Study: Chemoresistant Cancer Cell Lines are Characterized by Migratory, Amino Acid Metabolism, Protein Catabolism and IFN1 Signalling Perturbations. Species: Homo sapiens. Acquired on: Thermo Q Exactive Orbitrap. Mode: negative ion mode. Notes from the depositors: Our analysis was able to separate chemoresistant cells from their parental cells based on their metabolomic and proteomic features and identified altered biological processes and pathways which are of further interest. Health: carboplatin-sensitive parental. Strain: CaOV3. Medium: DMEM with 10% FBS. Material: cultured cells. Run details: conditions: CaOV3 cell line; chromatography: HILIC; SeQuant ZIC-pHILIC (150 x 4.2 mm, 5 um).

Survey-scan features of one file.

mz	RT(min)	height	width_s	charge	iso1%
184.985	17.56	7.7e5	17	-	-
117.963	17.57	7.7e5	73	-	-
131.090	17.59	1.0e6	297	-	-
196.866	17.65	1.4e6	173	-	-
386.596	17.75	2.1e6	17	2	56
849.108	17.75	1.3e6	16	-	-
405.072	17.75	8.5e5	12	2	30
364.100	17.75	5.6e5	14	2	41
811.152	17.78	2.6e6	17	1	34
887.064	17.78	6.4e5	14	1	36
194.868	17.80	1.5e6	186	-	-
326.073	17.80	1.4e6	14	-	-
775.196	17.80	1.1e6	15	1	26
105.936	17.81	1.7e6	241	-	-
774.199	17.84	2.0e6	17	-	-
236.023	17.86	5.9e5	12	-	-
97.984	17.86	5.9e5	34	-	-
98.967	17.92	6.6e5	47	-	-
94.980	18.01	2.0e6	7	-	-
90.027	18.03	2.1e6	37	-	-
94.980	18.10	2.1e6	5	-	-
107.934	18.24	7.8e5	223	-	-
138.860	18.27	1.0e6	122	-	-
94.980	18.30	2.1e6	9	-	-
409.109	18.44	1.0e6	13	1	23
94.980	18.57	2.3e6	11	-	-
98.966	18.61	6.2e5	13	-	-
604.069	18.62	6.8e5	16	1	27
94.980	18.65	2.0e6	6	-	-
96.960	18.68	2.3e6	4	-	-
228.975	18.71	2.7e6	9	-	-
172.917	18.71	8.1e5	83	-	-
94.980	18.73	1.9e6	19	-	-
87.008	18.76	1.6e6	21	-	-
272.827	18.76	1.3e6	7	-	-
111.008	18.77	2.6e6	17	-	-
209.827	18.77	1.4e6	191	-	-
308.794	18.77	1.3e6	14	-	-
288.918	18.77	1.1e6	4	-	-
88.988	18.77	7.6e5	16	-	-
192.880	18.77	5.6e5	19	-	-
256.853	18.77	5.6e5	21	-	-
288.986	18.79	3.9e6	11	-	-
196.916	18.79	2.8e6	16	-	-
294.993	18.79	1.4e6	13	-	-
174.908	18.79	1.1e6	17	-	-
326.943	18.79	8.6e5	11	-	-
196.856	18.79	6.2e5	12	-	-
174.937	18.80	6.0e5	13	-	-
406.762	18.80	5.7e5	11	-	-
330.850	18.83	2.2e6	8	-	-
270.839	18.83	2.0e6	13	-	-
368.805	18.83	1.8e6	10	-	-
383.697	18.83	1.7e6	97	-	-
234.881	18.83	1.5e6	10	-	-
152.917	18.83	1.1e6	12	-	-
332.847	18.83	5.5e5	8	-	-
314.728	18.85	3.7e6	124	-	-
310.733	18.85	2.5e6	130	-	-
216.908	18.85	1.7e6	10	-	-
152.926	18.85	1.6e6	14	-	-
385.695	18.85	1.5e6	102	-	-
196.931	18.85	1.4e6	8	-	-
466.773	18.85	1.1e6	7	-	-
401.663	18.85	8.6e5	39	-	-
176.916	18.85	8.1e5	10	-	-
428.818	18.85	6.6e5	9	-	-
370.803	18.85	5.4e5	9	-	-
118.942	18.86	2.3e6	15	-	-
195.926	18.86	1.3e6	10	-	-
136.913	18.86	1.2e6	15	-	-
381.699	18.86	8.7e5	106	-	-
403.661	18.86	8.5e5	42	-	-
504.729	18.88	8.0e5	11	-	-
254.864	18.88	7.0e5	15	-	-
97.959	18.88	6.5e5	11	-	-
210.540	18.88	5.9e5	11	-	-
194.858	18.92	7.0e5	13	-	-
312.730	18.94	4.8e6	134	-	-
232.763	18.94	3.3e6	52	-	-
422.087	18.94	2.3e6	13	-	-
298.760	18.94	1.9e6	132	-	-
234.761	18.96	2.4e6	51	-	-
230.766	18.96	1.8e6	51	-	-
85.029	18.96	9.9e5	15	-	-
304.078	18.99	3.0e6	13	1	12
254.991	19.02	6.6e5	13	-	-
187.866	19.03	7.0e5	230	-	-
387.693	19.03	6.8e5	96	-	-
182.931	19.03	5.9e5	41	-	-
114.901	19.08	4.4e6	160	-	-
316.726	19.09	1.5e6	109	-	-
236.861	19.09	9.6e5	25	-	-
464.097	19.09	6.7e5	13	-	-
94.980	19.12	2.3e6	5	-	-
96.969	19.12	2.2e6	40	-	-
118.897	19.12	8.7e5	143	-	-
98.967	19.12	5.7e5	116	-	-
116.899	19.14	3.2e6	160	-	-
220.887	19.15	8.3e5	33	-	-
185.868	19.26	7.9e5	233	-	-
236.758	19.31	9.2e5	51	-	-
94.980	19.35	2.2e6	11	-	-
96.969	19.43	2.1e6	5	-	-
514.327	19.43	7.0e5	68	-	-
225.160	19.49	2.4e6	247	-	-
96.969	19.52	2.1e6	13	-	-
94.980	19.53	2.2e6	6	-	-
487.305	19.53	7.8e5	40	-	-
117.019	19.53	6.2e5	20	-	-
289.009	19.70	9.5e5	12	2	30
601.008	19.70	8.6e5	11	1	23
96.969	19.72	2.0e6	5	-	-
147.030	19.72	1.2e6	8	1	6
616.980	19.72	6.3e5	12	-	-
94.980	19.78	1.9e6	4	-	-
96.969	19.81	2.0e6	22	-	-
94.980	19.92	2.1e6	12	-	-
173.009	19.92	7.7e5	8	-	-
129.019	19.92	6.9e5	8	-	-
307.151	20.01	8.4e5	30	1	16
94.980	20.10	2.0e6	27	-	-
241.054	20.19	7.0e5	9	-	-
172.061	20.21	1.2e6	7	-	-
679.081	20.21	6.8e5	10	1	28
512.089	20.21	5.9e5	8	1	24
417.960	20.22	2.3e6	10	1	14
146.046	20.22	1.7e6	8	1	7
128.527	20.22	1.0e6	7	-	-
984.181	20.22	6.9e5	8	1	40
703.050	20.22	6.0e5	10	1	30
284.041	20.24	2.6e6	10	1	13
663.112	20.24	1.9e6	10	1	29
110.025	20.24	1.7e6	9	1	7
358.009	20.24	1.3e6	9	-	-
111.008	20.24	1.2e6	10	-	-
196.061	20.24	8.5e5	10	-	-
342.044	20.25	4.0e6	13	1	14
418.038	20.25	1.7e6	10	1	12
96.969	20.35	1.9e6	17	-	-
100.985	20.45	1.2e6	26	-	-
90.027	20.53	1.3e6	10	-	-
90.971	20.53	8.8e5	105	-	-
96.969	20.54	1.9e6	15	-	-
216.981	20.54	1.5e6	16	1	10
449.104	20.54	9.9e5	8	1	22
96.969	20.68	2.2e6	9	-	-
232.763	20.68	1.4e6	71	-	-
94.980	20.71	1.8e6	7	-	-
230.766	20.74	6.8e5	73	-	-
90.971	20.84	8.8e5	7	-	-
156.943	20.87	5.9e5	74	-	-
90.028	20.93	1.2e6	8	-	-
90.971	20.94	8.5e5	7	-	-
323.145	21.01	6.0e5	10	1	16
96.969	21.02	2.2e6	17	-	-
90.971	21.07	8.6e5	4	-	-
131.082	21.08	2.9e6	11	1	5
94.980	21.11	1.7e6	29	-	-
100.985	21.11	1.0e6	35	-	-
683.266	21.16	6.1e5	69	1	38
96.969	21.22	2.4e6	12	-	-
90.971	21.27	9.2e5	19	-	-
96.969	21.52	2.4e6	17	-	-
96.969	21.58	2.7e6	6	-	-
90.027	21.63	1.1e6	12	-	-
487.305	21.64	8.2e5	29	1	32
514.327	21.66	6.1e5	29	1	29
451.328	21.69	1.7e6	28	1	26
313.185	21.70	1.3e6	16	-	-
242.996	21.72	6.2e5	22	-	-
185.090	21.73	1.3e6	17	1	8
371.218	21.73	1.0e6	31	-	-
219.066	21.75	1.1e6	18	-	-
229.080	21.75	9.3e5	17	1	8
347.160	21.75	6.7e5	16	1	19
146.095	21.75	6.2e5	16	-	-
243.075	21.75	5.6e5	17	-	-
291.203	21.76	7.6e5	15	1	16
145.086	21.76	5.7e5	15	-	-
265.057	21.78	1.1e6	22	-	-
105.936	21.87	9.6e5	59	-	-
90.971	21.93	7.9e5	17	-	-
94.980	21.98	1.8e6	47	-	-
90.971	22.01	8.5e5	21	-	-
96.969	22.03	3.2e6	28	-	-
90.028	22.03	1.0e6	23	-	-
100.985	22.03	8.3e5	29	-	-
96.969	22.15	3.3e6	8	-	-
90.971	22.29	8.3e5	5	-	-
96.969	22.34	3.1e6	23	-	-
90.027	22.45	8.5e5	8	-	-
90.971	22.60	8.2e5	9	-	-
90.027	22.68	1.0e6	18	-	-
94.980	22.70	1.6e6	22	-	-
90.971	22.70	7.6e5	6	-	-
100.985	22.73	6.9e5	48	-	-
94.980	22.77	1.7e6	5	-	-
105.936	22.77	7.7e5	76	-	-
94.980	22.84	1.5e6	5	-	-
